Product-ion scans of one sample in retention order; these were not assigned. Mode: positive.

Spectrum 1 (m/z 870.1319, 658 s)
579.5328 | 12 / 580.5363 | 53 / 581.5400 | 100 / 582.5425 | 78

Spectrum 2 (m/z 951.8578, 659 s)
102.1281 | 100 / 103.1321 | 12 / 579.5338 | 19 / 580.5389 | 11

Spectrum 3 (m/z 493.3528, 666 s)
102.1287 | 100 / 103.1318 | 27 / 327.2508 | 4 / 493.3487 | 50

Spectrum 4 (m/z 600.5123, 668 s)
102.1292 | 39 / 127.1095 | 12 / 327.2556 | 44 / 355.2794 | 13 / 383.3169 | 36 / 383.3392 | 14 / 411.3466 | 40 / 439.3797 | 100 / 455.1283 | 10 / 467.4185 | 12

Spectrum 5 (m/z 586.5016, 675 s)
88.1132 | 71 / 383.3174 | 3 / 397.2892 | 3 / 425.3680 | 6 / 569.4393 | 4 / 586.4993 | 100

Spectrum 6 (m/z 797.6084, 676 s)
243.2103 | 6 / 309.2112 | 6 / 369.2356 | 12 / 369.3499 | 100 / 737.4182 | 6 / 737.5717 | 84 / 746.5055 | 8 / 755.5870 | 23 / 764.5203 | 5 / 797.5970 | 56

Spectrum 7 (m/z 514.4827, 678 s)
88.1127 | 84 / 155.1481 | 14 / 325.2374 | 28 / 327.2540 | 11 / 353.2679 | 45 / 355.2867 | 28 / 456.3570 | 9 / 496.3966 | 10 / 497.3139 | 34 / 514.4824 | 100

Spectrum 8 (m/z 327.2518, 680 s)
57.0718 | 11 / 127.1113 | 11 / 152.0655 | 3 / 215.0248 | 7 / 224.9773 | 41 / 251.0470 | 4 / 266.9894 | 65 / 267.0209 | 3 / 267.0774 | 3 / 327.2513 | 100

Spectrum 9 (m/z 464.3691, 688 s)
74.0979 | 100 / 88.1120 | 30 / 149.0260 | 28 / 171.1383 | 15 / 341.0164 | 29 / 343.0164 | 25 / 429.0984 | 22 / 447.1120 | 41 / 447.3467 | 33 / 464.3718 | 98

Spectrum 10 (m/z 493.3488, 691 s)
102.1282 | 100 / 103.1317 | 27 / 327.2523 | 4 / 349.2372 | 5 / 493.3485 | 73

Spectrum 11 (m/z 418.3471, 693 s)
155.1446 | 8 / 201.1462 | 6 / 229.1438 | 8 / 229.1794 | 41 / 257.1768 | 7 / 257.2061 | 5 / 383.3164 | 100 / 401.3244 | 6

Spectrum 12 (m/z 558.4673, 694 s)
88.1140 | 100 / 123.1217 | 15 / 327.2512 | 12 / 355.2813 | 23 / 355.2944 | 17 / 369.2631 | 17 / 369.2957 | 16 / 383.3228 | 27 / 397.2944 | 29 / 397.3295 | 25

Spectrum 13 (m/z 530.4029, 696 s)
88.1135 | 18 / 327.2525 | 64 / 341.2322 | 60 / 341.2676 | 39 / 355.2846 | 100 / 369.2236 | 23 / 369.2661 | 69 / 369.3014 | 29 / 383.3218 | 14 / 530.4000 | 69

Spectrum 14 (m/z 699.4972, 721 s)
309.1315 | 1 / 579.5320 | 20 / 601.5148 | 26 / 699.4899 | 100

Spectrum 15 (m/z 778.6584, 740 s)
221.0482 | 10 / 237.0418 | 9 / 461.2926 | 5 / 473.3291 | 15 / 491.3397 | 15 / 725.6096 | 6 / 743.6196 | 100 / 760.6394 | 4 / 761.6275 | 27 / 778.6571 | 80

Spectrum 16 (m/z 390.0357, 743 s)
149.0186 | 5 / 201.1491 | 20 / 229.1805 | 23 / 264.0197 | 10 / 271.9393 | 6 / 294.9070 | 4 / 303.9730 | 4 / 346.0271 | 8 / 355.2832 | 100

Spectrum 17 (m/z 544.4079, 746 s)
127.1118 | 4 / 155.1429 | 6 / 327.2527 | 8 / 355.2841 | 100 / 383.3148 | 67

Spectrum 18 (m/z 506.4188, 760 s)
88.1134 | 19 / 102.1296 | 6 / 116.1435 | 100 / 506.4182 | 23

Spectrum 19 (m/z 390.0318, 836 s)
149.0220 | 7 / 155.1438 | 9 / 201.1488 | 21 / 229.1792 | 25 / 264.0222 | 12 / 276.8870 | 4 / 303.9717 | 9 / 329.8946 | 6 / 346.0132 | 5 / 355.2824 | 100

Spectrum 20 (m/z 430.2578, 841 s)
88.1133 | 100 / 102.1288 | 9 / 262.9792 | 6 / 333.2971 | 10

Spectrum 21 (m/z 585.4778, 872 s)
59.0633 | 31 / 195.1495 | 2 / 262.9850 | 3 / 413.2592 | 6 / 508.3322 | 7 / 514.1857 | 3 / 526.3428 | 2 / 532.1927 | 4 / 568.4478 | 3 / 585.4812 | 100

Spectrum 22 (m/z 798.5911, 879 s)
149.0237 | 17 / 167.0333 | 7 / 279.1585 | 8 / 391.2839 | 100 / 798.5843 | 15

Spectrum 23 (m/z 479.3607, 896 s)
88.1132 | 100 / 89.1163 | 23

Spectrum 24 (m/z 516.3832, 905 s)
127.1118 | 7 / 327.2528 | 58 / 355.2844 | 100

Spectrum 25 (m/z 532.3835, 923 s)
143.0159 | 34 / 327.2511 | 6 / 329.2137 | 39 / 371.2416 | 13 / 515.4114 | 100 / 532.3887 | 14

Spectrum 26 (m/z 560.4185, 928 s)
88.1149 | 15 / 327.2510 | 11 / 355.2840 | 64 / 371.2421 | 42 / 383.3201 | 12 / 399.2730 | 38 / 441.3183 | 38 / 525.3759 | 12 / 543.4368 | 16 / 560.4116 | 100

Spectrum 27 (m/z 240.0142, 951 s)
98.9746 | 13 / 149.0222 | 25 / 157.9731 | 10 / 158.0125 | 12 / 162.0061 | 5 / 177.0520 | 6 / 180.9779 | 100 / 198.9879 | 11 / 223.1161 | 4 / 240.0151 | 20

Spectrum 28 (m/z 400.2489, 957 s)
88.1130 | 100 / 220.9173 | 5 / 256.9664 | 5 / 257.9673 | 9 / 338.9695 | 9 / 339.9687 | 29 / 400.2498 | 38

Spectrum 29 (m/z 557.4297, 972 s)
59.0628 | 100 / 338.9651 | 4 / 413.2735 | 7 / 479.2451 | 5 / 496.9575 | 15 / 496.9944 | 6 / 497.1336 | 5 / 497.2131 | 10 / 497.2666 | 5 / 540.1713 | 8

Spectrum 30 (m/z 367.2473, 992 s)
88.1133 | 16 / 89.1165 | 5 / 104.9936 | 3 / 220.9713 | 28 / 221.0011 | 3 / 263.0162 | 31 / 279.0910 | 8 / 280.0956 | 27 / 306.9400 | 3 / 367.2447 | 100

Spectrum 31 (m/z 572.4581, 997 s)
102.1292 | 4 / 155.1432 | 5 / 355.2848 | 28 / 383.3155 | 100 / 411.3469 | 38

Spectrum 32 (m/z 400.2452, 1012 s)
88.1133 | 100 / 102.1282 | 5 / 220.9197 | 4 / 256.9626 | 5 / 257.9659 | 9 / 298.9414 | 5 / 338.9698 | 5 / 339.9729 | 28 / 357.9752 | 5 / 400.2500 | 26

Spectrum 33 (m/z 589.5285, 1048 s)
59.0634 | 54 / 88.1121 | 12 / 384.3166 | 6 / 413.2706 | 17 / 442.3264 | 9 / 469.1997 | 11 / 470.3606 | 11 / 503.1978 | 7 / 521.3756 | 7 / 589.5212 | 100

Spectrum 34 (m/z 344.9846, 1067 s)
104.9930 | 24 / 138.9677 | 6 / 180.9768 | 11 / 181.0137 | 16 / 199.0253 | 18 / 262.9817 | 100 / 328.0816 | 26 / 344.9846 | 84

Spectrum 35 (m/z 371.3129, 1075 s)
59.0638 | 79 / 88.1146 | 26 / 129.0579 | 21 / 166.9618 | 43 / 184.9599 | 10 / 222.9101 | 20 / 266.9813 | 14 / 268.9755 | 100 / 344.8587 | 11 / 354.3692 | 11

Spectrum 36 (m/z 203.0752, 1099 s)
82.9990 | 73 / 101.0089 | 100 / 119.0199 | 20 / 125.0703 | 30 / 143.0179 | 25 / 143.0561 | 65 / 155.0834 | 27 / 161.0696 | 27 / 167.0818 | 25 / 185.0907 | 26

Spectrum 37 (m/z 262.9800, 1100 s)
82.9978 | 20 / 101.0084 | 38 / 104.9928 | 60 / 143.0195 | 33 / 143.0541 | 21 / 161.0297 | 22 / 161.0672 | 23 / 203.0375 | 17 / 203.0728 | 25 / 262.9816 | 100

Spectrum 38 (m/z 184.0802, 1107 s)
82.9989 | 85 / 101.0090 | 100 / 119.0193 | 22 / 124.0245 | 58 / 142.0330 | 14 / 143.0180 | 16 / 143.0547 | 34 / 161.0290 | 15 / 161.0654 | 26 / 184.0828 | 19

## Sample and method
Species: Homo sapiens
Study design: Human vitreous was collected during surgery from patients with different eye diseases and profiled for amino acids and lipids. The design compares diagnosis groups: epiretinal membrane, proliferative diabetic retinopathy and retinal detachment. No treatments were applied.
Clinical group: retinal detachment
Material: vitreous body
Method: positive mode
Project: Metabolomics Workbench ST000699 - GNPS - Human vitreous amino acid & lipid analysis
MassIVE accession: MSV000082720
